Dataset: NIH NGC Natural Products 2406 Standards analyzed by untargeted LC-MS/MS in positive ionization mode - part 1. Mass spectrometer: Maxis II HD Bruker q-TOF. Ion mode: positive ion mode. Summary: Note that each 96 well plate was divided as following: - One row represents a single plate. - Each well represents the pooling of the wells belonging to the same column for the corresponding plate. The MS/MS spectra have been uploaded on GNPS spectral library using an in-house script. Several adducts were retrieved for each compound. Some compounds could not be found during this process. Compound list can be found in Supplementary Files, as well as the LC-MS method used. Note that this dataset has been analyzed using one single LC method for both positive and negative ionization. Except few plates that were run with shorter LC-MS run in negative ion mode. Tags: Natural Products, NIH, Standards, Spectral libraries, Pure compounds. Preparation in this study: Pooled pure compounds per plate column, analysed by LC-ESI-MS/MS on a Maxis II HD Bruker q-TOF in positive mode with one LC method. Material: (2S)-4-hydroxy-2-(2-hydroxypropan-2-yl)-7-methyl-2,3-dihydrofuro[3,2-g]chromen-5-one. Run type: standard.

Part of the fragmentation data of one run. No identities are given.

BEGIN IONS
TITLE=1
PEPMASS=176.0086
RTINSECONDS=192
95.0084 999
104.0140 270
116.0040 213
86.0035 184
146.0086 152
76.9970 128
125.0105 92
137.0082 47
107.0001 46
118.0023 39
86.9921 37
147.0098 37
106.9822 35
77.9868 30
95.9988 26
109.9850 25
90.0019 23
92.9345 22
END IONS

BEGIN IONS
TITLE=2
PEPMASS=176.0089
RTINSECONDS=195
95.0102 999
104.0145 507
86.0044 484
125.0092 88
86.9938 78
98.0258 51
105.0042 46
116.0068 45
87.0119 42
117.0062 41
76.9976 40
100.9771 37
77.9873 33
107.0011 33
95.0696 31
102.9519 29
146.0072 29
104.0988 29
103.8767 29
78.0024 26
120.9612 25
107.9903 24
90.1063 23
END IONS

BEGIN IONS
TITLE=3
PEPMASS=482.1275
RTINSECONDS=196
131.0492 999
241.0396 406
103.0531 184
223.0253 175
205.0143 162
357.0633 156
209.0118 130
369.0640 119
187.0027 110
249.0585 108
265.0388 96
111.0432 93
227.0220 90
132.0531 76
307.0513 71
107.0475 68
135.0443 67
185.0126 63
119.0485 62
323.0836 58
339.0531 55
191.0010 52
145.0377 51
283.0472 49
239.0221 47
404.1194 46
203.0318 46
251.0257 45
END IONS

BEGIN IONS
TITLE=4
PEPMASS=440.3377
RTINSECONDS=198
422.3271 999
86.0956 521
404.3107 368
182.1153 250
354.2707 174
112.0745 147
322.2398 143
350.2674 136
386.3124 122
405.3183 117
109.0278 117
170.1167 114
166.1205 101
320.2466 98
189.1669 97
351.2690 93
95.0851 93
96.0328 90
152.1113 90
336.2616 90
324.2528 88
206.1530 83
352.2533 75
120.0924 74
340.2421 73
251.2014 69
283.2060 68
113.0758 67
END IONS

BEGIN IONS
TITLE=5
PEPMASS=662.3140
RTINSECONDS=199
151.0742 999
133.0635 593
93.0693 240
123.0789 219
169.0874 185
105.0696 178
131.0489 175
317.1720 158
109.0626 140
121.1004 84
95.0846 68
149.0967 65
167.1056 54
103.0542 44
134.0670 44
331.1383 42
121.0574 37
152.0843 36
107.0853 34
131.0844 31
351.1749 29
81.0644 29
271.1679 28
173.1360 25
79.0583 25
150.0697 24
298.1249 23
494.2424 21
END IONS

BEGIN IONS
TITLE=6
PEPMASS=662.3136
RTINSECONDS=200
133.0634 999
151.0748 807
121.1005 710
105.0689 602
317.1768 308
131.0468 306
150.1008 278
351.2293 244
277.1007 226
349.1660 212
290.2153 209
146.0766 205
140.0847 189
219.1509 181
290.0874 174
177.0532 157
124.1195 153
335.2067 153
289.1771 153
169.0987 151
243.0492 151
281.9265 149
259.2089 148
153.0816 144
131.0823 144
503.0714 144
281.1534 143
351.1299 139
END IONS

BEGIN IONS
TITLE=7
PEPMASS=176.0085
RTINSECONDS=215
95.0077 999
86.0024 493
104.0112 479
116.0075 307
76.9971 202
128.9978 130
96.0077 113
137.0044 112
100.9869 110
88.0000 108
107.0204 100
111.8999 98
86.9960 94
91.9760 93
105.0145 87
106.9979 83
118.9951 80
146.0094 67
136.9586 53
END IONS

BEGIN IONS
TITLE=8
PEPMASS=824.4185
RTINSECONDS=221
193.0845 999
165.0900 134
133.0648 118
194.0873 115
371.1853 62
161.0587 48
195.0981 47
401.1959 44
150.0677 38
163.0764 26
134.0689 25
208.1057 25
105.0678 24
118.0398 24
END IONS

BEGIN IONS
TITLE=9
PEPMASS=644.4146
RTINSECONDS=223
165.0901 999
251.1990 204
133.0629 193
137.0579 163
105.0686 86
166.0971 81
359.1833 36
269.2104 33
376.2058 33
205.1916 31
138.0631 23
376.2739 23
109.1018 23
END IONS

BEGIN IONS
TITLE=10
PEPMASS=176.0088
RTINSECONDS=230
95.0098 999
116.0044 312
104.0155 275
86.0023 239
78.0513 126
152.9570 105
95.9992 103
118.9476 76
120.9548 61
76.9978 60
94.9866 44
END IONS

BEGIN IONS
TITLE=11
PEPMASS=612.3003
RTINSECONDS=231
189.0905 999
347.1498 825
217.0837 681
231.1022 612
160.0893 603
277.1124 583
213.0959 581
143.0857 506
199.0736 461
171.0803 397
205.0885 393
190.0973 391
259.0944 384
161.0940 344
249.1287 327
203.1087 284
251.0912 271
303.1554 263
241.0881 257
233.0804 253
133.0707 237
149.0589 237
147.0829 234
172.0845 232
162.0972 232
215.1063 217
221.1593 198
170.0752 195
END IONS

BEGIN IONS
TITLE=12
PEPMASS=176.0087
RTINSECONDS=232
95.0107 999
104.0133 178
116.0040 163
86.0065 139
77.9899 130
125.0103 102
107.0028 101
137.9919 91
116.9956 72
110.9892 68
END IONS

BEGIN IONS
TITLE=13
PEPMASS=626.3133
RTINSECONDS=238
189.0880 999
277.1019 641
231.0993 640
161.0939 557
251.0870 541
143.0820 455
171.0787 417
213.0896 384
203.1086 377
449.2135 343
205.0805 342
160.0876 319
217.0830 303
149.1310 278
347.1445 251
121.1052 246
144.0887 242
147.0779 231
188.0793 226
205.1941 215
199.0715 211
215.1022 200
335.1470 200
207.0979 197
249.1079 190
259.0909 180
222.0763 158
214.0947 158
END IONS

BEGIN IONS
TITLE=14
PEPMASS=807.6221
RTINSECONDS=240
386.3026 999
387.3047 169
86.0944 113
400.2806 95
401.2817 76
166.1215 69
388.3125 62
123.0457 48
109.0974 36
81.0689 34
428.2707 31
107.0473 31
273.2184 30
430.2844 29
95.0820 26
428.3073 23
156.1018 23
232.1665 21
END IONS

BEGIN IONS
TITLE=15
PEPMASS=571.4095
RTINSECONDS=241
388.3206 999
571.4070 500
112.0721 310
486.3065 263
86.0944 231
468.3013 157
93.0657 156
519.3896 150
184.0925 149
152.1042 139
124.1183 122
358.1920 118
183.0847 114
414.2845 113
389.3172 107
138.0885 104
81.0319 92
207.1662 87
136.1105 86
401.9364 85
127.1108 84
173.0578 84
81.0670 83
187.0336 83
161.0557 82
177.1118 82
145.0989 81
425.3234 78
END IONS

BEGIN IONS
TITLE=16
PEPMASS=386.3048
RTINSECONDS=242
273.2206 999
86.0957 784
107.0845 780
70.0740 726
131.0813 660
166.1241 571
81.0686 519
95.0821 496
81.0285 458
153.0340 436
206.0680 427
105.0694 406
166.0861 406
96.0820 373
135.0777 362
184.0571 342
262.1782 342
325.8160 328
91.0501 312
151.0971 309
135.1198 307
109.1023 306
246.0791 306
372.1887 303
179.0937 284
84.0763 282
219.1773 282
121.0218 279
END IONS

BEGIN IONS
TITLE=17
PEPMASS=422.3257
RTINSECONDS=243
404.3154 999
112.0735 926
86.0955 311
184.0982 240
404.2639 190
259.0920 173
84.0805 152
319.2308 149
277.1054 129
162.0998 128
128.0603 127
214.0926 125
176.1174 113
222.0791 102
251.0873 95
114.0131 92
121.0620 92
105.0421 89
403.3361 87
155.0631 86
135.1195 86
187.0729 85
190.0904 84
205.0814 80
306.2378 80
97.1033 78
345.2934 77
405.3140 77
END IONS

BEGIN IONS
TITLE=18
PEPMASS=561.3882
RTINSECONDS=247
561.3958 999
404.3216 603
386.3081 491
103.0400 296
112.0753 274
86.0962 269
417.2150 182
405.3193 142
247.2116 141
543.3715 136
175.0934 114
292.2452 109
147.0775 106
285.1740 103
387.3145 98
133.0651 96
418.2184 92
165.0931 83
544.3916 76
81.0700 71
158.0871 71
93.0716 70
388.3182 68
291.2440 67
107.0889 67
525.4142 65
175.1523 63
344.3048 62
END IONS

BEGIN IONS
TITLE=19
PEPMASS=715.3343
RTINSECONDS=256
189.0903 999
231.1013 787
277.1071 690
143.0854 627
161.0970 587
259.0968 430
477.2487 426
217.0849 420
160.0877 388
205.0853 371
251.0904 345
171.0798 316
213.0918 278
215.1044 245
333.1409 238
147.0779 200
185.0935 188
478.2544 185
203.1023 183
305.1320 158
188.0856 148
187.0782 138
347.1493 134
249.1136 128
173.0985 124
199.0754 124
278.1119 123
172.0848 119
END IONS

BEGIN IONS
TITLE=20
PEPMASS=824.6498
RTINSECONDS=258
404.3178 999
442.2990 496
405.3219 224
152.1024 153
420.3136 143
112.0767 135
145.1030 123
443.2904 107
382.3245 98
86.0955 95
222.0706 80
243.1811 80
187.1393 78
405.2401 76
357.2090 72
421.8686 71
95.0910 67
386.3039 65
168.0617 62
119.0888 61
135.1022 60
335.2245 60
291.1991 59
445.2977 55
687.3879 55
239.1272 54
470.3083 53
319.1263 52
END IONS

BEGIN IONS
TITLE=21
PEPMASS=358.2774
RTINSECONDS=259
79.0203 999
263.2380 170
280.2544 152
245.2205 145
105.0713 129
80.0219 105
83.0848 88
100.0777 87
95.0498 86
79.0559 82
93.0721 77
95.0702 72
221.2247 72
165.1572 70
149.1411 62
243.2073 54
161.1496 52
263.1959 52
163.1497 48
135.1177 46
246.2228 46
164.1023 45
97.0622 43
92.0599 43
81.0709 41
193.1592 40
123.0795 38
147.1160 36
END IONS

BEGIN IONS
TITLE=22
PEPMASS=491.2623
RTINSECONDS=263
189.0914 999
143.0856 844
231.0994 667
161.0951 492
213.0915 391
251.0898 301
160.0912 269
277.1031 207
203.1109 196
187.0720 187
128.0608 182
217.0876 182
171.0811 179
145.0630 173
199.0765 171
185.0993 165
249.1129 160
188.0834 158
172.0845 136
205.0833 135
142.0762 132
147.0781 129
169.0685 127
233.0802 126
347.1530 115
141.0673 111
215.1025 108
218.0901 107
END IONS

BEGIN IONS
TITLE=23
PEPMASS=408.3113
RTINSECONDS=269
328.2641 999
330.2705 939
329.2652 577
91.0536 289
198.1115 88
376.2825 85
163.1480 69
159.0778 65
170.1091 63
87.0995 62
358.3106 59
244.0874 58
138.0937 57
86.0953 56
125.0973 53
145.1039 53
131.0866 52
167.0904 51
154.9414 50
166.0876 49
84.0862 46
201.0921 45
193.0037 44
96.0812 43
92.0544 43
117.0622 43
187.1464 42
110.0238 41
END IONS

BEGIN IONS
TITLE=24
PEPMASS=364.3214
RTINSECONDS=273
364.3217 999
86.0955 733
286.3199 288
93.0692 214
97.0638 96
136.9782 92
111.0815 84
83.0563 75
121.1011 69
187.1669 63
126.0894 57
181.1235 56
328.0116 54
91.0540 50
266.2098 50
252.2135 49
99.0808 47
117.0684 43
81.0704 42
107.0845 41
82.0748 32
END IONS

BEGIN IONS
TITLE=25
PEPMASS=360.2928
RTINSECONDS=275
79.0209 999
282.2801 593
83.0852 194
149.1383 108
265.2524 98
247.2376 91
81.0120 73
135.1158 72
95.0890 70
86.0977 66
156.1398 66
112.1282 62
142.1240 61
84.0490 58
72.0780 54
105.0795 49
78.0466 48
97.0993 46
240.2333 46
177.1677 45
283.2860 44
86.0574 41
83.0491 40
136.1183 40
165.1091 39
184.2089 38
281.3505 38
100.0752 37
END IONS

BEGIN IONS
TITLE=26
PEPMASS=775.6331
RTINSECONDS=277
388.3213 999
389.3221 215
406.3343 137
86.0949 133
112.0761 117
386.2992 105
411.3194 99
121.1008 88
152.1074 88
507.8965 86
95.0863 82
145.1026 78
303.2333 71
107.0486 71
113.0963 68
257.2242 65
84.0784 65
299.1378 63
143.1059 60
372.3322 59
133.1024 59
304.0820 58
289.1845 58
376.2887 57
405.2963 57
407.3399 56
168.1005 54
140.0965 52
END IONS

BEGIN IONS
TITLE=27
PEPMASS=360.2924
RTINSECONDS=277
79.0198 999
282.2797 588
149.1344 110
283.2818 92
81.0694 86
265.2558 78
247.2417 75
240.2720 68
185.1177 67
111.1186 66
191.1786 56
86.0627 48
282.2416 44
97.0965 43
125.1335 41
142.1223 41
93.0706 41
247.2146 40
121.1024 39
80.0263 39
125.0977 37
128.1119 36
266.2569 35
360.2951 33
177.1642 33
240.2313 32
97.0610 28
181.1604 27
END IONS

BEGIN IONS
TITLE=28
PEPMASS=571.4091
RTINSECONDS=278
388.3223 999
152.1080 304
389.3273 181
184.0970 109
112.0749 59
86.0958 43
95.0841 42
370.3160 42
494.5740 31
124.1152 30
304.3012 28
399.3333 25
END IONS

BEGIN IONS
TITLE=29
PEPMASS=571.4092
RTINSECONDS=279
388.3213 999
152.1067 363
184.0984 229
389.3261 184
112.0738 151
372.3309 92
124.1110 88
84.0798 53
86.0949 40
154.1239 40
153.1114 36
138.0909 36
107.0874 31
372.2585 29
81.0685 28
373.3281 27
178.1405 27
95.0816 26
360.3188 26
117.0715 24
319.2831 24
303.2341 23
250.2111 22
121.1024 22
97.0664 20
END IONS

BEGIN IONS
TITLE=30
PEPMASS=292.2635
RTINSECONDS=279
292.2661 999
138.0893 130
120.0878 71
166.1241 65
164.9398 62
148.1131 62
105.0730 59
137.0856 57
81.0335 57
81.0691 52
151.0996 51
177.9053 51
190.9241 49
95.0828 40
134.0945 39
END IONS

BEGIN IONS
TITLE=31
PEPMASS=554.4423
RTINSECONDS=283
251.2009 999
97.0658 168
95.0858 162
252.2037 136
269.2120 117
125.0949 98
252.1817 77
107.0869 71
123.1153 67
153.1284 64
109.1021 53
167.1430 52
93.0720 50
99.0793 48
355.0749 48
223.2020 47
205.2072 45
119.0823 44
332.1682 38
111.0798 37
133.1019 37
155.1051 34
97.0998 33
195.1350 31
224.0101 31
87.0804 28
135.0692 28
285.2018 28
END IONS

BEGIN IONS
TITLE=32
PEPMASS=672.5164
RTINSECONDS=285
654.5085 999
636.5010 727
523.4152 474
86.0966 311
655.5101 276
112.0765 264
653.4962 237
637.5033 211
386.3037 162
656.5169 150
638.5134 132
524.4181 131
402.3045 102
672.5154 99
175.1483 91
404.3126 89
81.0711 86
635.4908 85
620.5071 76
168.1017 66
331.2274 62
388.3158 61
273.2209 59
525.4224 54
83.0854 53
639.5284 46
618.4718 44
306.2479 44
END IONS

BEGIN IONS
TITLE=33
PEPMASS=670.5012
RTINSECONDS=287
652.4937 999
653.4990 378
670.5044 307
634.4791 294
539.4100 272
654.5114 248
636.5004 232
523.4178 220
86.0957 215
112.0739 159
635.4829 136
540.4062 109
131.0850 90
109.1018 85
95.0834 85
521.4026 84
97.0635 82
437.3445 75
71.0861 60
133.1008 54
568.4021 52
173.0969 51
402.2938 48
652.4303 48
567.4105 47
91.0554 46
81.0692 44
149.1326 44
END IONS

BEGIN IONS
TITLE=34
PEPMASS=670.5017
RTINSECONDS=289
652.4933 999
670.5052 507
539.4108 328
653.5001 251
634.4858 179
636.5079 166
86.0966 155
112.0747 147
522.3989 128
540.4149 121
107.0874 101
109.1011 99
105.0692 85
523.3935 67
81.0625 64
636.4352 63
507.4177 61
567.4048 60
654.5078 57
652.3882 57
635.5178 57
420.3147 56
173.1349 54
121.0994 54
521.3950 51
245.2153 50
95.0841 50
107.0489 48
END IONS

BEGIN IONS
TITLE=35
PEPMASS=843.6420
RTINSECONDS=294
169.1087 999
406.3304 741
438.3217 517
86.0956 427
112.0746 342
388.3223 335
422.3254 240
366.2659 226
843.6376 182
152.1063 148
170.1135 124
407.3351 119
420.3118 113
140.1063 108
404.3192 105
127.0979 84
439.3165 80
168.1010 76
138.0911 71
348.2544 68
151.0974 68
389.3177 64
141.1076 62
125.0809 58
85.0886 51
447.3245 51
338.2310 42
166.0859 40
END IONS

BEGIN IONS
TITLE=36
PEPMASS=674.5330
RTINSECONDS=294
388.3218 999
404.3142 703
656.5226 519
86.0953 434
405.3208 303
657.5258 295
112.0756 260
389.3217 209
638.5095 156
154.1228 101
406.3276 101
403.3004 101
620.5062 91
422.3292 86
370.3091 79
152.1064 76
168.0990 72
107.0840 67
386.3054 65
125.0977 59
119.0870 58
251.2023 58
147.1162 57
390.3309 48
319.2184 47
674.5300 46
109.0997 44
84.0806 42
END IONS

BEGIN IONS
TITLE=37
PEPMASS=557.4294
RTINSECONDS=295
373.3300 999
372.3271 380
374.3331 257
184.0968 86
112.0749 57
86.0974 36
185.0980 36
107.0817 25
95.0851 25
138.0881 20
END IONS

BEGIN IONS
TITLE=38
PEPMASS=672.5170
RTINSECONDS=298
404.3171 999
86.0967 498
654.5093 477
402.3034 382
386.3096 355
636.5039 344
112.0761 306
637.5070 303
638.5140 238
403.3076 230
655.5173 181
95.0857 175
388.3174 174
620.5096 135
523.4188 113
405.3240 112
420.3151 107
125.0954 106
147.1201 102
656.5172 94
85.0684 91
109.1026 91
422.3183 90
636.4379 76
318.2473 74
97.0664 73
370.3123 73
319.2246 65
END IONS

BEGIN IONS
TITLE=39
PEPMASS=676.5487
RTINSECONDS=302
406.3330 999
388.3199 244
407.3355 149
86.0951 116
112.0762 92
389.3286 75
152.1080 66
170.1157 38
168.1014 36
140.1060 28
424.2787 25
84.0799 23
END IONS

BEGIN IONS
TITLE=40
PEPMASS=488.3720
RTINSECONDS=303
372.3274 999
410.4697 733
373.3296 368
95.0863 171
411.4812 133
112.0769 123
86.0992 84
141.1692 79
348.1319 79
187.0526 79
81.0685 69
152.9498 55
173.0062 55
201.0058 54
119.0843 53
288.2436 53
329.2916 51
469.4504 50
344.3350 49
231.0379 46
331.9915 43
272.0966 42
410.3875 41
368.2028 40
194.1469 39
105.0670 36
368.3018 36
184.0928 35
END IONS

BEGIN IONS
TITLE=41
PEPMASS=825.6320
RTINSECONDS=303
169.1080 999
112.0763 952
388.3222 739
370.3110 653
86.0957 608
789.6120 512
386.3042 475
330.2450 420
438.3222 404
404.3239 349
348.2543 299
807.6198 286
371.3142 260
389.3313 238
168.1006 236
809.6445 228
422.3237 226
790.6185 218
372.3325 208
170.1111 170
107.0504 163
152.1104 151
806.6027 145
405.3209 144
121.1010 140
289.2370 130
420.3104 130
147.1163 125
END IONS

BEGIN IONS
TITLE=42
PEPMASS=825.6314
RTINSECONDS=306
169.1089 999
422.3255 462
386.3046 457
112.0751 250
86.0961 204
807.6232 178
346.2384 163
387.3072 145
168.1003 119
402.3022 113
388.3192 100
406.3264 92
170.1128 85
140.1060 81
166.1227 76
370.3087 75
808.6377 74
84.0806 70
423.3318 70
198.1108 66
372.3251 66
152.1055 65
404.3153 57
789.6149 48
438.3203 45
127.0998 41
138.0905 40
806.6075 40
END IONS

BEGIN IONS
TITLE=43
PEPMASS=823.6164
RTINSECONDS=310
169.1081 999
438.3192 575
386.3048 504
86.0956 241
112.0735 221
823.6124 209
168.0993 172
422.3224 163
402.2979 157
170.1099 155
346.2382 142
787.5912 125
152.1029 117
140.1053 106
404.3148 103
702.5013 100
420.3106 92
439.3214 92
138.0874 91
166.1200 91
151.0990 64
372.3252 63
387.3005 61
198.1075 60
805.5934 55
125.0832 50
674.5167 50
109.1002 50
END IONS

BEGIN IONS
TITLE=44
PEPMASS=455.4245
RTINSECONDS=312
455.4253 999
109.1028 173
437.4172 162
121.0989 159
321.9322 136
238.0781 125
413.3934 122
234.2323 118
107.0852 106
386.3567 97
229.1884 93
155.0889 91
287.1265 90
95.0862 87
96.8604 87
233.1845 84
195.0343 69
438.4184 68
131.0816 55
384.3224 55
257.2331 47
END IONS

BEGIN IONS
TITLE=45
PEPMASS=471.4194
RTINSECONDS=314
95.0842 999
471.4177 958
453.4028 839
133.0986 790
93.0700 735
81.0667 690
121.1006 650
145.1000 586
135.1149 529
119.0828 455
91.0494 425
109.0968 402
161.1318 392
131.0817 386
97.0622 355
79.0539 345
137.1333 326
401.3409 293
105.0683 282
153.1259 279
113.0952 271
317.2863 262
454.4217 259
159.1199 253
107.0830 226
233.1895 221
97.0989 220
173.1326 219
END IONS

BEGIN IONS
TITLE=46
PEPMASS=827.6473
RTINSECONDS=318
169.1068 999
388.3130 715
422.3168 313
112.0728 281
152.1039 276
348.2490 241
404.3119 223
86.0938 206
809.6289 187
389.3167 183
168.0980 107
140.1057 93
170.1087 83
372.3147 83
198.1067 71
405.3091 67
423.3231 65
406.3231 64
373.3215 53
349.2497 49
138.0877 48
97.0855 46
109.0990 45
113.0796 45
810.6345 43
362.2645 43
438.3150 41
320.2535 41
END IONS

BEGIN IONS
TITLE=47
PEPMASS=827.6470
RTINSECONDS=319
169.1053 999
388.3153 753
152.1036 419
112.0729 350
389.3151 315
86.0928 314
404.3104 261
422.3170 236
372.3188 202
438.3106 180
809.6224 170
348.2447 167
170.1098 158
140.1044 105
405.3111 99
406.3260 95
113.0794 88
439.3200 81
138.0866 79
423.3291 78
125.0818 76
168.0994 72
171.1112 67
84.0804 67
127.0925 65
373.3192 64
390.3212 60
192.1371 59
END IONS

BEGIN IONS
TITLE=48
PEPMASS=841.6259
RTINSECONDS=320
169.1068 999
438.3114 644
388.3119 572
404.3059 401
572.4009 384
571.3981 374
112.0739 348
170.1084 307
140.1039 260
420.3004 242
168.0963 209
389.3169 207
86.0951 199
364.2427 189
720.5080 160
370.3053 159
439.3188 148
184.0922 131
372.3180 129
166.0825 110
109.0979 106
388.2389 94
405.3128 93
84.0790 91
180.0963 77
301.2071 75
93.0661 73
153.1111 73
END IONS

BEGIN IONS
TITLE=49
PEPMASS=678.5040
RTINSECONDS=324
410.2923 999
411.2971 173
291.1838 64
410.2361 49
409.2839 43
292.1914 41
408.2812 41
112.0702 32
412.2870 31
389.3132 24
565.4037 23
391.2972 22
300.6723 21
END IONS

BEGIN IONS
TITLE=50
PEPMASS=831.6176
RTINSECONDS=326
412.3058 999
718.5106 413
413.3063 401
442.2798 334
381.2282 151
719.5292 150
702.5279 130
813.5764 117
466.3092 113
746.5176 107
112.0728 107
735.2025 96
747.5110 94
399.8228 91
443.2795 88
263.1339 84
372.3101 83
84.0725 79
END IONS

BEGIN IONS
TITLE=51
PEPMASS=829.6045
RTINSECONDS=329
829.5967 999
410.2979 61
440.2729 39
412.3127 38
411.2994 18
413.3168 16
716.5211 15
441.2736 12
379.2215 8
744.5052 8
442.2829 7
717.5133 5
END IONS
